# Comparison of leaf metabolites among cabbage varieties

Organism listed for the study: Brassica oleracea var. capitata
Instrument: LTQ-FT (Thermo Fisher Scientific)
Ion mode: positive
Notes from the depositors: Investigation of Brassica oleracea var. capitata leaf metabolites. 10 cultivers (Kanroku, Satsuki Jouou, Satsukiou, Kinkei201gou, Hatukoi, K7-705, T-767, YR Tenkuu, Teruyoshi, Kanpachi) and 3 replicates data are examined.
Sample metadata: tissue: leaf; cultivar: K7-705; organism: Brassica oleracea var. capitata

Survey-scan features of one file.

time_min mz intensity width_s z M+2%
43.76 610.306 1.2e4 35 - -
43.76 540.597 8.1e3 24 - -
43.76 703.455 7.9e3 20 - -
43.80 249.206 2.0e4 28 - -
43.80 713.488 9.7e3 18 - -
43.80 1139.572 8.9e3 20 - -
43.83 711.483 1.6e4 22 - -
43.83 1125.613 1.3e4 23 - -
43.83 633.376 1.3e4 35 - -
43.86 224.186 1.2e4 29 - -
43.86 610.269 9.5e3 15 - -
43.89 266.232 3.4e4 13 - -
43.89 954.645 1.9e4 49 - -
43.89 1319.770 1.5e4 13 - -
43.89 810.939 1.2e4 31 - -
43.89 1296.778 1.1e4 18 - -
43.89 725.512 9.3e3 73 - -
43.96 381.035 4.4e4 14 1 -
43.96 834.503 1.1e4 17 - -
43.96 733.466 7.4e3 16 - -
43.96 726.330 6.9e3 14 - -
43.99 376.021 1.9e4 33 - -
43.99 1119.768 1.3e4 116 - -
43.99 253.086 1.2e4 37 - -
43.99 614.460 8.3e3 23 - -
44.02 615.489 2.3e4 59 - -
44.02 537.149 1.2e4 24 - -
44.06 613.494 2.4e4 77 - -
44.06 689.503 1.7e4 26 - -
44.06 613.504 1.6e4 53 - -
44.06 955.649 1.3e4 45 - -
44.06 859.533 6.8e3 14 - -
44.06 707.408 6.6e3 16 - -
44.09 954.559 3.5e4 61 1 -
44.09 746.506 1.1e4 61 - -
44.09 1321.788 8.3e3 16 - -
44.12 309.997 2.4e4 104 - -
44.12 685.466 2.2e4 22 - -
44.12 1119.653 2.2e4 136 1 -
44.12 775.520 1.6e4 51 - -
44.12 864.326 1.3e4 26 - -
44.12 702.475 1.1e4 63 - -
44.12 707.493 9.2e3 80 - -
44.15 1495.712 1.7e4 254 - -
44.15 1146.755 1.4e4 22 - -
44.15 775.497 1.4e4 61 - -
44.15 710.450 1.3e4 33 - -
44.19 835.535 3.4e4 130 - -
44.19 495.114 1.7e4 45 - -
44.19 702.213 1.2e4 16 - -
44.19 596.475 1.1e4 31 - -
44.19 954.669 1.1e4 49 - -
44.19 702.536 8.4e3 14 - -
44.22 959.570 2.0e4 43 1 -
44.22 480.157 1.9e4 189 - -
44.22 1101.632 1.7e4 67 - -
44.22 701.439 1.4e4 83 - -
44.22 775.556 9.4e3 24 - -
44.22 703.454 6.9e3 25 - -
44.25 714.515 3.7e4 385 - -
44.25 1095.572 1.9e4 18 - -
44.25 1101.616 1.8e4 37 1 -
44.25 862.329 1.7e4 33 - -
44.25 709.467 1.7e4 29 - -
44.25 504.324 1.2e4 14 - -
44.25 711.527 7.9e3 18 - -
44.25 810.290 7.4e3 20 - -
44.29 487.297 1.4e4 16 - -
44.29 632.401 1.1e4 8 - -
44.29 712.468 1.1e4 98 - -
44.29 937.536 1.0e4 28 - -
44.29 235.186 1.0e4 22 - -
44.29 1120.660 1.0e4 25 - -
44.32 595.472 2.5e4 166 - -
44.32 378.018 1.4e4 18 - -
44.32 939.595 1.2e4 43 - -
44.32 718.546 1.2e4 18 - -
44.32 776.523 9.3e3 20 - -
44.35 613.459 2.5e4 65 1 -
44.35 463.131 2.4e4 195 - -
44.35 713.501 2.2e4 22 - -
44.35 687.526 1.0e4 39 - -
44.35 1119.800 9.7e3 61 - -
44.35 759.482 9.1e3 16 - -
44.38 266.232 3.3e4 8 - -
44.38 249.206 1.9e4 37 - -
44.38 673.480 1.2e4 101 - -
44.38 1320.768 1.1e4 16 - -
44.38 540.592 1.0e4 47 - -
44.38 382.039 7.1e3 16 - -
44.42 709.447 2.1e4 355 - -
44.42 654.509 1.9e4 59 - -
44.42 633.375 1.5e4 12 - -
44.45 308.000 2.9e4 51 - -
44.45 613.472 1.5e4 39 - -
44.45 707.450 1.3e4 19 - -
44.45 1118.795 1.3e4 75 - -
44.45 975.545 1.1e4 20 - -
44.45 389.111 7.0e3 29 - -
44.48 1295.769 1.3e4 14 - -
44.48 708.436 1.1e4 61 - -
44.48 1139.570 1.1e4 18 - -
44.48 712.517 8.2e3 35 - -
44.48 1125.727 7.1e3 31 - -
44.48 610.210 7.1e3 22 - -
44.51 700.500 1.7e4 65 - -
44.51 600.507 1.0e4 16 - -
44.55 818.916 1.3e4 27 - -
44.55 601.519 1.3e4 83 - -
44.55 391.284 8.3e3 33 - -
44.58 730.539 3.6e4 299 - -
44.58 266.233 3.3e4 18 - -
44.58 716.584 1.3e4 25 - -
44.58 629.194 1.0e4 10 - -
44.61 610.296 9.8e3 41 - -
44.61 728.508 9.1e3 21 - -
44.64 699.496 3.5e4 414 - -
44.64 836.538 2.1e4 54 - -
44.64 810.436 1.5e4 14 - -
44.64 733.467 9.8e3 52 - -
44.64 835.519 8.0e3 37 - -
44.68 469.354 3.3e4 31 - -
44.68 1102.618 1.2e4 20 - -
44.68 713.529 8.9e3 35 - -
44.68 702.482 7.6e3 24 - -
44.71 327.271 2.3e4 67 - -
44.71 711.483 1.7e4 20 - -
44.71 1153.659 1.3e4 26 - -
44.71 687.525 9.7e3 42 - -
44.71 698.483 9.3e3 8 - -
44.71 833.499 8.5e3 27 - -
44.71 376.051 6.9e3 33 - -
44.74 713.485 1.1e4 42 - -
44.74 685.426 9.3e3 73 - -
44.74 810.455 9.3e3 22 - -
44.74 224.185 9.0e3 10 - -
44.74 235.187 6.9e3 18 - -
44.78 1123.718 3.0e4 59 - -
44.78 574.491 2.8e4 351 - -
44.78 641.271 1.5e4 61 - -
44.78 687.465 1.4e4 75 - -
44.78 725.514 9.6e3 44 - -
44.81 783.574 1.5e4 63 - -
44.81 236.186 1.3e4 30 - -
44.81 198.185 8.5e3 20 - -
44.81 540.928 8.2e3 16 - -
44.81 1102.637 7.7e3 26 - -
44.84 382.029 3.4e4 75 - -
44.84 308.000 3.1e4 14 - -
44.84 378.018 1.7e4 30 - -
44.84 685.507 1.4e4 65 - -
44.84 609.238 1.2e4 65 - -
44.84 810.340 8.0e3 16 - -
44.87 697.480 2.3e4 55 - -
44.87 249.206 1.6e4 28 - -
44.87 579.365 1.2e4 20 - -
44.87 235.185 1.1e4 66 - -
44.87 960.571 7.2e3 8 - -
44.91 381.035 3.9e4 12 - -
44.91 693.449 3.5e4 350 - -
44.91 1294.759 1.4e4 16 - -
44.91 716.539 1.3e4 41 - -
44.91 702.474 7.0e3 36 - -
44.94 308.000 2.9e4 12 - -
44.94 711.463 1.7e4 345 - -
44.94 726.470 1.3e4 44 - -
44.94 718.574 1.2e4 43 - -
44.94 1147.757 1.1e4 26 - -
44.94 1119.797 9.3e3 18 - -
44.94 835.493 9.2e3 32 - -
44.94 378.049 8.1e3 43 - -
44.97 266.232 3.2e4 62 - -
44.97 631.397 2.6e4 101 - -
44.97 685.496 2.1e4 93 - -
44.97 758.570 1.2e4 53 - -
45.01 711.512 1.4e4 48 - -
45.01 657.266 1.4e4 24 - -
45.01 817.514 9.8e3 37 - -
45.01 782.529 8.5e3 22 - -
45.04 381.035 4.4e4 8 - -
45.04 342.732 1.1e4 51 - -
45.04 717.542 7.1e3 14 - -
45.07 727.455 8.9e3 36 - -
45.07 727.487 7.9e3 28 - -
45.07 710.468 7.7e3 14 - -
45.11 576.507 1.6e4 48 - -
45.11 704.511 1.0e4 28 - -
45.11 610.307 8.3e3 63 - -
45.14 655.397 1.8e4 28 - -
45.14 716.553 1.1e4 26 - -
45.14 715.519 1.0e4 12 - -
45.14 833.472 6.6e3 20 - -
45.17 308.000 2.7e4 10 - -
45.17 702.213 1.4e4 8 - -
45.17 709.454 1.3e4 40 1 -
45.17 600.506 1.1e4 26 - -
45.17 707.493 7.8e3 28 - -
45.21 541.281 3.0e4 103 - -
45.21 391.284 1.3e4 24 - -
45.21 712.470 7.8e3 26 - -
